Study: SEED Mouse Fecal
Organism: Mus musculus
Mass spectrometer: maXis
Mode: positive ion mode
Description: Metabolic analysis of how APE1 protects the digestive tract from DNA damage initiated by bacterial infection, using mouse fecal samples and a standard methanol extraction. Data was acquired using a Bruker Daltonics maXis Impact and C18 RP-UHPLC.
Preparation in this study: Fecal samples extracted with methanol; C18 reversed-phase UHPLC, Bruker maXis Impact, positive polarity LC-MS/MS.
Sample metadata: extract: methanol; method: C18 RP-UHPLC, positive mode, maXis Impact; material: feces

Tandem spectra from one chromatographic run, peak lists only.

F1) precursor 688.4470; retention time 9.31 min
++++ (>50%): 688.4465
+ (<5%): 671.9261	672.1742	672.4225	672.6738	685.4223	685.7591	686.0936	686.4224	686.7557

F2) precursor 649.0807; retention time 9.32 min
++++ (>50%): 649.0805
++ (5-20%): 624.7396	625.0746	625.4077
+ (<5%): 123.0385	447.2856	595.3868	595.7234	613.3837	613.6328	613.8873	625.7396	626.7224	627.0560	627.3908	629.4135	629.7480	635.4030	635.6500	646.4051	646.6572	646.9073	647.1570	647.4157

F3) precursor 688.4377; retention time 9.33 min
++++ (>50%): 688.4373
+ (<5%): 671.9131	672.1644	672.4124	672.6660	672.9131	685.4153	685.7504	686.0808	686.4071	686.7429

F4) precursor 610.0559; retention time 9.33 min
++++ (>50%): 610.0555
+ (<5%): 200.9469	389.2419	447.2811	591.3673	591.6177	591.8658

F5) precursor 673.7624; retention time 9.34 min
++++ (>50%): 673.7618
++ (5-20%): 671.9140	672.1638
+ (<5%): 200.9460	654.0779	654.4133	660.9069	661.1573	661.4097	670.7390	671.0745	671.4069	671.7392	672.0693

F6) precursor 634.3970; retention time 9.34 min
++++ (>50%): 634.3964
++ (5-20%): 610.0558	610.3896	610.7228
+ (<5%): 226.9455	347.1572	602.3741	602.6236	611.0573	611.3959	612.0439	612.3773	613.8831	614.1302	614.3798	614.7277	615.0614	615.3970	631.3839	631.6322	631.8871	632.1331

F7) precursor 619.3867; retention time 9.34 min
++++ (>50%): 619.3867
++ (5-20%): 539.9927	595.3804	595.7145	596.0509
+ (<5%): 361.1759	393.9608	415.9600	455.9741	475.9794	477.9785	558.0015	596.3821	596.7167	600.0529	600.3860	600.7188	602.3734	602.6219	602.8710	603.1225

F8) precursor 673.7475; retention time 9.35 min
++++ (>50%): 673.7464
++ (5-20%): 671.8973	672.1479
+ (<5%): 660.8908	661.1428	661.3934	661.6490	670.7241	671.0577	671.3959	671.7212

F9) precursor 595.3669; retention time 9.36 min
++++ (>50%): 595.3663
+ (<5%): 117.0845	123.0354	252.8642	320.8448	389.2313	447.2657	505.3083	580.3445	580.5965	580.8481	591.6018	591.8506	592.1046	592.3544	592.6068

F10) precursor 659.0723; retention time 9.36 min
++++ (>50%): 659.0722
+ (<5%): 117.0852	610.3770	638.8804	639.1287	639.3849	639.6345	639.7267	641.3722	656.0469	656.3850	656.7210

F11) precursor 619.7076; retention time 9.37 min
++++ (>50%): 619.7073
++ (5-20%): 539.9808	595.3658	595.7004	596.0360
+ (<5%): 331.9349	393.9513	413.9611	415.9527	455.9646	475.9699	477.9652	557.9926	596.3670	600.0387	600.3699	602.3532	602.6072	602.8619	603.1113	617.3731

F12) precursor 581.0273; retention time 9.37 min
++++ (>50%): 581.0260
+ (<5%): 447.2713

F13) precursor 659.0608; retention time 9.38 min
++++ (>50%): 659.0604
+ (<5%): 638.8672	639.1187	639.3705	639.6205	656.0372	656.3729	656.7076

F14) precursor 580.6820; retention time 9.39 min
++++ (>50%): 580.6816
+ (<5%): 447.2645

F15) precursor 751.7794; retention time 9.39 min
++++ (>50%): 751.7788
+ (<5%): 703.0850	703.4197	704.7325	748.7583	749.0918	749.4271	749.7498

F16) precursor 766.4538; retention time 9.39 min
++++ (>50%): 766.4528
+ (<5%): 688.0737	688.4100	719.4086	722.0984	722.4310	722.7664	746.1028	746.4366	746.7689	751.4452	763.4301	763.6887	763.7659	764.4338

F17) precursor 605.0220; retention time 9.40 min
++++ (>50%): 605.0213
+++ (20-50%): 602.5992
++ (5-20%): 580.6816	581.0164	581.3509	602.3470	602.8490	603.1010
+ (<5%): 123.0327	200.9374	375.1762	389.2234	581.6880	585.3514	585.6890	591.3417	591.8406	603.3525	603.4516

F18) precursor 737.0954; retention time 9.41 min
++++ (>50%): 737.0947
+ (<5%): 688.0654	688.4004	688.7349	717.7475	719.4008	719.6550	719.9109	734.0710	734.4066	734.7432	735.0731	735.4039

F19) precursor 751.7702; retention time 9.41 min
++++ (>50%): 751.7687
+ (<5%): 707.4103	748.7437	749.0815	749.4150	749.7455

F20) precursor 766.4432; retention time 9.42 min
++++ (>50%): 766.4428
+ (<5%): 707.4131	707.7452	722.0858	722.4208	722.7537	723.0881	723.4224	730.4135	730.6584	730.9072	746.0896	746.4257	746.7580	751.4341	751.7718	763.4251	764.4145	764.7443

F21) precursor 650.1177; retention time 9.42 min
++++ (>50%): 650.1160
+++ (20-50%): 629.3691	629.7045	630.0377
++ (5-20%): 389.2205	630.3713	648.3630
+ (<5%): 117.0797	175.1171	313.1734	363.1714	367.1868	380.2155	396.2083	409.2335	425.2305	447.2558	454.2494	483.2675	483.7648	505.2901	512.2824	541.3027	621.3716	624.6928	625.0347	630.7086	648.0345

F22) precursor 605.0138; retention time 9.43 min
++++ (>50%): 605.0137
+++ (20-50%): 602.5901	602.8413
++ (5-20%): 200.9341	580.6735	581.0062	581.3414	602.3391	603.0912
+ (<5%): 197.0643	336.8954	591.3361	591.5846	591.8373	603.3408	603.4449

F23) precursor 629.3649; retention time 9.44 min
++++ (>50%): 629.3640
+++ (20-50%): 627.8499
+ (<5%): 616.8445	617.0922	626.6720	627.0062	627.3446

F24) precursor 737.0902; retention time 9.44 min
++++ (>50%): 737.0897
+ (<5%): 719.4009	719.6484	719.9013	734.0646	734.4002	734.7382	735.0653

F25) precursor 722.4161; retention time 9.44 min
++++ (>50%): 722.4156
+ (<5%): 673.7225	674.0576	702.7371	708.3955	708.6433	708.8954	709.1476	719.3962	719.6489	719.7271	719.8997	720.0623	720.1498	720.3987	720.7313

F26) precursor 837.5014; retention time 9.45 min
++++ (>50%): 837.5014
++ (5-20%): 814.7981	815.1331	815.4663
+ (<5%): 781.1109	815.8011	816.1356	834.1259	834.4617

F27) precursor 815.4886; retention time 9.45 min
++++ (>50%): 815.4885
+ (<5%): 766.4368

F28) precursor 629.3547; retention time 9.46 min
++++ (>50%): 629.3545
++ (5-20%): 627.8401
+ (<5%): 616.8359	617.0869	617.3357

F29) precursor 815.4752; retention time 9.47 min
++++ (>50%): 815.4760
++ (5-20%): 814.7846	815.1198	815.7903
+ (<5%): 814.4658	814.9716

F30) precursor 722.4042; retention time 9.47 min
++++ (>50%): 722.4037
+ (<5%): 708.3845	708.6323	708.8818	709.1333	719.3859	719.6376	719.7175	719.8887	720.0503	720.1397	720.3855

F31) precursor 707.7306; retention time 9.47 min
++++ (>50%): 707.7303
+ (<5%): 661.0211	704.7090	705.0419	705.3824	705.7116

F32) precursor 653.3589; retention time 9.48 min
++++ (>50%): 653.3589
+++ (20-50%): 629.3541	629.6888	630.0229
++ (5-20%): 630.3580	649.8518	650.1017	650.3522
+ (<5%): 389.2122	616.8358	617.0865	617.3344	630.6949	631.0233	631.6727	634.0239	634.3644	634.7004	638.8452	639.0976	639.3467	639.5994	650.6022	650.8541	651.3447	651.5913	651.8397

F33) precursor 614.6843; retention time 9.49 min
++++ (>50%): 614.6834
+ (<5%): 594.8303	595.0778	595.3294	613.0851

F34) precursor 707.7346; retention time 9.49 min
++++ (>50%): 707.7337
+ (<5%): 687.1271	704.7139	705.0466	705.3822

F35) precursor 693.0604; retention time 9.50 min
++++ (>50%): 693.0594
+ (<5%): 644.3643	673.3773	673.7134	675.3677	675.6198	675.8715	676.1219	690.0403	690.3719	690.7106

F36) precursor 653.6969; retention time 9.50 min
++++ (>50%): 653.6963
+++ (20-50%): 629.3574	629.6913	630.0253
++ (5-20%): 630.3607
+ (<5%): 600.0090	616.8385	617.0891	617.3386	630.6987	631.3412	631.6730	632.0064	634.0251	634.3622	638.8483	639.0990	639.3538	639.6058	650.1061	650.3571	650.6078	650.8634	651.1100	651.3429	651.5923	651.8427

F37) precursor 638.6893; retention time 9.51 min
++++ (>50%): 638.6877
+++ (20-50%): 614.6837	615.0184
++ (5-20%): 615.3522	615.6855
+ (<5%): 389.2118	447.2508	605.8358	606.0864	606.3372	616.0215	619.3550	619.6898	620.0228	635.0940	635.3457	635.5961	635.8414

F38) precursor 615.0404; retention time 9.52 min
++++ (>50%): 615.0399
+ (<5%): 594.8511	595.0983	595.3473	595.6000	612.8515	613.1027	613.3521

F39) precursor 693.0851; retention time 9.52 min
++++ (>50%): 693.0845
+ (<5%): 675.3930	675.6445	675.8934	676.1464	676.3976	690.3936

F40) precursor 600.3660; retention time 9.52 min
++++ (>50%): 600.3651
+ (<5%): 447.2656	583.8432	584.0942

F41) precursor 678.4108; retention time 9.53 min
++++ (>50%): 678.4095
++ (5-20%): 675.3922	675.6428	675.8941	676.1450
+ (<5%): 200.9386	664.3857	664.6395	664.8898	665.1370	675.7216	676.0587	676.3966	676.6449	676.8973

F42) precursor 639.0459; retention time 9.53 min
++++ (>50%): 639.0454
+++ (20-50%): 614.7053	615.0397
++ (5-20%): 615.3743	615.7085
+ (<5%): 605.8502	606.1050	606.3585	616.0393	619.3755	619.7095	635.6203

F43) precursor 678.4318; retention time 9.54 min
++++ (>50%): 678.4304
++ (5-20%): 675.4143	675.6647	675.9155	676.1662
+ (<5%): 664.4088	664.6588	664.9093	665.1608	675.7392	676.4176	676.6672	676.9182

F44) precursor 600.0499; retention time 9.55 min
++++ (>50%): 600.0493
+ (<5%): 583.8604	584.1107	584.3613

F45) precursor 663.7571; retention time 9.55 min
++++ (>50%): 663.7555
+ (<5%): 615.0568	615.3970	644.0743	660.7330	661.0686	661.4042	661.7379

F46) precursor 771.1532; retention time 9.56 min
++++ (>50%): 771.1525
+ (<5%): 722.1196	722.4547	722.7885	751.8087	756.4676	767.4680	768.1274	768.4625	768.7977	769.1232

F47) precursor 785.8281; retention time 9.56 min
++++ (>50%): 785.8279
+ (<5%): 707.4482	737.1271	741.4656	741.7985	742.1341	742.4637	765.4766	765.8118	766.1445	766.4786	770.8243	771.1517	771.4902	782.8041	783.4803

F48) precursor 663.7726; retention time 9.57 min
++++ (>50%): 663.7721
+ (<5%): 660.7496	661.0834	661.4169

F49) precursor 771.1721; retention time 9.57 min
++++ (>50%): 771.1716
+ (<5%): 722.4742	751.1519	751.4895	756.2308	767.4912	768.1511	768.4881	768.8150

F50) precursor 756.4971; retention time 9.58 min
++++ (>50%): 756.4960
+ (<5%): 707.4663	707.7962	708.1324	753.4753	753.8091	754.1479	754.4802

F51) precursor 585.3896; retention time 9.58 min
++++ (>50%): 585.3887
++ (5-20%): 583.8758
